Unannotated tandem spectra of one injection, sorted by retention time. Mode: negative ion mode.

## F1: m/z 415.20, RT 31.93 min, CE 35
{"masses": [131.06, 143.05, 160.94, 178.88, 180.05, 206.99, 224.98, 272.96, 274.86, 278.90, 304.10, 347.85, 368.13, 368.92, 369.98], "heights": [3, 6, 7, 55, 2, 100, 23, 3, 13, 2, 92, 63, 3, 25, 9]}

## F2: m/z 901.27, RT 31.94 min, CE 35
{"masses": [286.95, 591.96, 658.92, 660.81, 739.15, 740.98, 785.45, 811.17, 813.26, 830.53, 832.91, 834.34, 836.64, 855.13, 856.06, 858.54, 862.22, 882.27], "heights": [19, 28, 10, 15, 10, 18, 10, 35, 12, 18, 55, 12, 11, 100, 15, 11, 12, 21]}

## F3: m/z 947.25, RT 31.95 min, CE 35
{"masses": [723.02, 724.02, 738.08, 741.03, 742.13, 755.04], "heights": [13, 5, 3, 100, 32, 7]}

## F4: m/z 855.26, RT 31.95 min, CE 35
{"masses": [300.92, 547.22, 609.09, 610.06], "heights": [8, 6, 100, 30]}

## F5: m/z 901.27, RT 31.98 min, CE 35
{"masses": [286.64, 606.97, 737.99, 745.98, 812.88, 831.33, 833.08, 834.08, 852.93, 853.67, 854.82, 855.64, 857.42, 870.13, 877.20, 879.07, 881.20, 884.52], "heights": [17, 12, 19, 11, 11, 16, 71, 44, 40, 44, 100, 23, 11, 16, 16, 28, 21, 18]}

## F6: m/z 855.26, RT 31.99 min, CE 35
{"masses": [300.99, 547.19, 609.08, 610.09], "heights": [6, 8, 100, 29]}

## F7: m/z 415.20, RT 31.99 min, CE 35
{"masses": [142.87, 178.90, 207.03, 224.97, 272.91, 274.91, 278.85, 304.04, 346.74, 347.88, 367.99, 368.94, 370.03, 370.98], "heights": [2, 24, 94, 11, 3, 15, 2, 100, 4, 57, 3, 16, 7, 2]}

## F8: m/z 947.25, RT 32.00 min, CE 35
{"masses": [722.99, 724.04, 741.12, 742.05, 755.07, 756.15], "heights": [14, 5, 100, 36, 6, 2]}

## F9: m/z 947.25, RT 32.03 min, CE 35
{"masses": [723.15, 724.21, 741.07, 742.04, 755.11], "heights": [14, 4, 100, 30, 6]}

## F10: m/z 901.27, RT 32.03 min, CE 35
{"masses": [366.08, 459.35, 585.32, 655.09, 831.47, 832.70, 833.60, 853.12, 853.97, 855.00, 855.98, 857.59, 862.92, 866.76, 868.48, 880.31, 881.20, 883.56], "heights": [16, 17, 18, 15, 16, 41, 21, 34, 15, 100, 41, 19, 16, 15, 15, 29, 11, 20]}

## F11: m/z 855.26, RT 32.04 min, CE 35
{"masses": [300.95, 547.07, 609.03, 610.09], "heights": [7, 6, 100, 29]}

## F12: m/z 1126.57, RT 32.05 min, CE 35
{"masses": [1080.36], "heights": [100]}
